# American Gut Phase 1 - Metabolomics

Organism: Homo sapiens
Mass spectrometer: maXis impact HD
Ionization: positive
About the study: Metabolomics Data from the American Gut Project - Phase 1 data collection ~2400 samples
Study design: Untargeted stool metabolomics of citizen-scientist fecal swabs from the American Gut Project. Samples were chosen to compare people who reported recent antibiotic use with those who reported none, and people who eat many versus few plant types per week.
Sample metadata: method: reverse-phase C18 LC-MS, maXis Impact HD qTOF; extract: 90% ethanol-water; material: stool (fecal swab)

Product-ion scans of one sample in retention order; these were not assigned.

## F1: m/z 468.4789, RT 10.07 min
#mass/charge	Abundance %
85.0826	11
95.0870	11
147.1162	13
212.2315	9
213.2455	9
230.2480	41
231.2510	11
258.2803	13
383.2674	14
407.1194	12
466.3674	9
466.4196	16
466.5322	93
468.4828	100

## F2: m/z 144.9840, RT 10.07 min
#mass/charge	Abundance %
121.9656	100
131.9629	14
133.9582	3
144.9812	20

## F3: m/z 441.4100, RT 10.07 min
#mass/charge	Abundance %
87.0224	5
95.0855	8
203.1344	5
219.2122	6
353.3097	5
378.7177	5
381.2873	5
399.2449	7
422.3461	5
438.5106	10
439.2367	7
439.4057	100
439.5072	10
441.4085	28

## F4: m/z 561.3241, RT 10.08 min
#mass/charge	Abundance %
282.2790	7
310.3177	5
322.2551	5
457.2810	7
491.4665	5
513.4903	5
515.3409	10
546.5237	5
547.4635	5
558.4342	9
559.3796	64
559.4441	6
559.5201	32
561.3243	100

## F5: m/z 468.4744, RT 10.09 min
#mass/charge	Abundance %
123.1144	10
137.0551	12
156.1706	9
228.2332	10
230.2513	100
231.2545	18
283.1724	9
289.2910	10
452.2650	12
454.3781	10
465.4097	17
466.3701	16
466.5359	98
468.4784	83

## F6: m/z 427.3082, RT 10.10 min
#mass/charge	Abundance %
111.1226	6
165.0669	6
254.0926	4
265.2481	6
285.1613	5
381.2683	7
387.2333	4
410.3916	4
424.3933	4
425.1550	4
425.2823	5
425.3872	7
427.3034	100

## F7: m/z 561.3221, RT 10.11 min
#mass/charge	Abundance %
98.9823	6
254.9977	7
281.2833	6
282.2771	11
283.2764	7
310.3133	10
461.0433	10
494.2911	6
515.3168	13
558.4648	6
559.3030	8
559.3837	88
559.5344	10
561.3214	100

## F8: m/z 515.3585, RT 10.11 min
#mass/charge	Abundance %
98.9856	4
133.0857	5
166.0822	5
241.2367	5
257.2656	6
295.1880	5
411.2812	9
467.4222	4
471.3327	4
473.2735	4
474.9869	4
512.4993	8
513.4326	10
515.3539	100

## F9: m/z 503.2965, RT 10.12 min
#mass/charge	Abundance %
199.1132	41
253.2485	42
341.1891	39
373.1183	41
411.2792	75
419.3536	53
457.2742	100
475.2914	32
485.4141	36
500.3273	39
500.3669	42
501.2615	54
501.3418	85
501.4186	36

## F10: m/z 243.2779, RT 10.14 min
#mass/charge	Abundance %
85.1003	100
160.1226	34
186.2332	36
202.1157	35

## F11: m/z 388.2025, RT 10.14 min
#mass/charge	Abundance %
109.0650	21
141.0522	14
178.1446	33
245.2254	14
283.1561	21
296.1904	25
341.1971	45
342.2076	48
388.1996	100

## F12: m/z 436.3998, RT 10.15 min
#mass/charge	Abundance %
98.9844	100
100.9864	2
116.9972	3
177.1653	2
228.2265	2
242.2925	2
284.2961	2
432.4958	3
436.3949	37

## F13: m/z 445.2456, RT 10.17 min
#mass/charge	Abundance %
115.0555	6
149.1295	6
160.0945	5
176.1232	5
273.1871	6
341.2022	5
399.2381	5
400.2270	9
404.9825	6
418.3870	5
442.4079	5
443.2969	35
443.3339	25
445.2415	100

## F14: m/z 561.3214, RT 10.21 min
#mass/charge	Abundance %
119.8458	6
124.0876	4
147.1192	6
282.2827	4
453.9873	7
457.2802	6
473.3845	4
515.3166	6
551.2076	4
559.3250	8
559.3829	94
559.4499	5
559.5218	14
561.3267	100

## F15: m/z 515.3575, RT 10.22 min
#mass/charge	Abundance %
124.1114	4
139.1108	6
256.2648	4
262.2865	4
266.2592	6
300.8488	4
355.8188	5
444.8170	4
469.3325	6
475.4018	4
477.8125	5
512.4081	8
513.4607	8
515.3539	100

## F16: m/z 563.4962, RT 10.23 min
#mass/charge	Abundance %
97.1015	6
109.0971	5
151.1529	5
284.3022	5
287.2735	7
299.3056	8
310.3110	8
311.3034	6
399.2823	5
498.4276	5
548.5682	6
560.3929	8
560.4760	5
561.3256	100

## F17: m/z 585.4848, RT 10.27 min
#mass/charge	Abundance %
89.0613	8
133.0896	6
173.1188	6
185.1185	9
206.1448	9
235.2146	6
283.2671	10
303.2263	7
433.3330	6
523.2108	6
582.3291	14
582.3701	13
582.4756	6
585.4815	100

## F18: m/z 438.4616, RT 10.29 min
#mass/charge	Abundance %
87.0449	16
98.9825	58
99.9867	5
116.9946	5
151.1267	6
222.0047	4
240.1597	5
268.2036	5
282.0217	3
379.2020	5
433.7139	4
436.3955	100

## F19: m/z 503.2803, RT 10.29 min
#mass/charge	Abundance %
175.8064	6
375.3055	4
399.2256	8
411.2632	6
412.2690	5
413.8885	5
415.2376	5
457.2791	26
463.3867	4
483.3647	5
501.3347	10
501.3791	10
503.2821	100

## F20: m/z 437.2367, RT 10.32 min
#mass/charge	Abundance %
95.0889	5
98.9850	100
99.9905	3
116.9932	7
119.0007	4
147.1232	4
254.1919	3
269.1662	4
284.2271	4
321.1483	4
410.4424	3
434.3656	3
435.2265	5
437.2326	13

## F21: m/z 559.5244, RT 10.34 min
#mass/charge	Abundance %
87.0431	37
101.0968	16
264.2654	17
313.1965	20
388.1414	18
466.2397	24
515.3161	31
516.3055	18
527.3728	20
556.3201	20
556.4500	39
556.5347	16
556.9037	16
559.5170	100

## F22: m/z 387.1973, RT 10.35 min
#mass/charge	Abundance %
90.9724	8
97.0655	9
148.9826	4
175.1025	6
295.1916	7
341.1975	24
342.1921	7
368.3348	8
384.2747	5
385.2546	21
385.3016	4
385.3622	8
387.1984	100

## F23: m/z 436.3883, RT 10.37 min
#mass/charge	Abundance %
95.0834	3
98.9847	100
99.1228	5
100.9866	3
113.1274	3
116.9975	4
121.0964	3
177.1665	4
227.2000	3
267.1202	5
269.2515	4
270.3156	3
308.2376	2
379.1851	2

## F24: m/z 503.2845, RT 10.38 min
#mass/charge	Abundance %
117.0751	6
257.1986	6
303.1430	6
384.2135	7
456.4205	6
457.2781	22
459.3930	9
485.3225	6
486.4259	8
500.4547	6
501.3312	26
501.3779	11
501.4171	7
503.2859	100

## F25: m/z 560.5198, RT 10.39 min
#mass/charge	Abundance %
97.1024	4
109.1035	5
111.1152	7
128.0616	5
195.1070	5
245.2281	7
266.2883	4
357.1947	5
363.2478	6
515.3286	8
516.3216	6
520.3511	5
557.4001	6
560.5176	100

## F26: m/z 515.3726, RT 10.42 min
#mass/charge	Abundance %
133.0862	67
137.0981	80
218.1487	47
297.1649	40
327.1961	52
427.2696	52
458.3572	65
467.3806	45
469.2966	47
469.3255	50
469.3570	47
512.4581	100
513.2160	62
513.3945	62

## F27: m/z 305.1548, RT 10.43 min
#mass/charge	Abundance %
91.0543	6
260.1651	7
303.1445	15
305.1565	100

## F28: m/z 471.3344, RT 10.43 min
#mass/charge	Abundance %
88.0273	5
93.0705	5
107.0896	5
117.0883	6
215.1320	7
227.1974	7
323.6505	9
387.3358	5
410.3645	5
468.3055	7
468.4928	5
469.2424	6
469.4419	10
471.3284	100

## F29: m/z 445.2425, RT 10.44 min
#mass/charge	Abundance %
127.0750	10
152.0755	5
208.8989	4
215.9904	4
341.1930	7
398.3814	3
399.2371	17
400.2263	4
442.3528	5
443.2339	4
443.2829	6
443.3094	6
443.3424	10
445.2379	100

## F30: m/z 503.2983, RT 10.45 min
#mass/charge	Abundance %
103.0379	53
116.1076	47
229.1968	42
271.1454	30
324.3275	33
343.1786	33
343.2793	48
426.8271	35
434.1703	32
457.2806	100
486.3755	52
501.3259	65
501.3642	28

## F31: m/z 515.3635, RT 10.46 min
#mass/charge	Abundance %
227.0202	45
264.1705	53
283.1775	65
318.2455	85
319.7948	65
359.3651	72
411.2799	47
412.2731	50
470.2958	55
473.2751	47
479.3217	45
512.4101	58
512.5089	100
513.3416	58

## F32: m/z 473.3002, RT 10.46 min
#mass/charge	Abundance %
86.0986	12
98.9868	11
135.0939	6
239.2493	8
316.2639	8
363.1710	6
463.2609	9
471.2358	6
471.3282	100

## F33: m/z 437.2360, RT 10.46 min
#mass/charge	Abundance %
87.0438	4
98.9838	100
116.9956	9
227.1988	5
264.9854	7
275.3229	4
308.2339	5
331.9886	5
348.2657	5
373.1931	6
421.3451	5
435.2093	5
435.3047	5
437.2377	20

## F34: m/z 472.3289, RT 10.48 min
#mass/charge	Abundance %
89.0587	42
133.0882	44
155.8757	49
161.1276	47
309.2433	39
341.1960	58
355.1809	46
432.9671	42
469.2734	44
469.3504	53
469.4521	40
470.3748	40
470.4380	79
472.3339	100

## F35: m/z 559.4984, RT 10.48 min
#mass/charge	Abundance %
84.0436	30
87.0426	32
284.2769	30
306.2806	42
457.2710	100
488.3940	33
491.8647	48
512.2457	55
513.3328	39
515.3124	69
555.1661	33
556.2797	31
556.3582	32
557.3701	30

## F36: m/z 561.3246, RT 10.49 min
#mass/charge	Abundance %
469.6769	2
515.3179	3
559.3160	2
559.3831	25
559.5168	100
561.3248	27

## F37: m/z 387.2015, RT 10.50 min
#mass/charge	Abundance %
123.0793	6
177.1161	6
228.1626	3
291.1645	5
313.9555	3
341.1484	4
341.1979	4
343.2037	5
382.4209	4
385.2089	5
385.2544	18
385.2914	7
385.3689	6
387.1966	100

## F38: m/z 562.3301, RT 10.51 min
#mass/charge	Abundance %
119.0819	3
196.1807	3
264.2654	9
282.2805	5
457.2742	6
515.3243	7
516.3324	4
540.5934	4
559.3851	31
559.5176	100
560.2360	8
560.3835	13
560.5190	47
562.3292	24
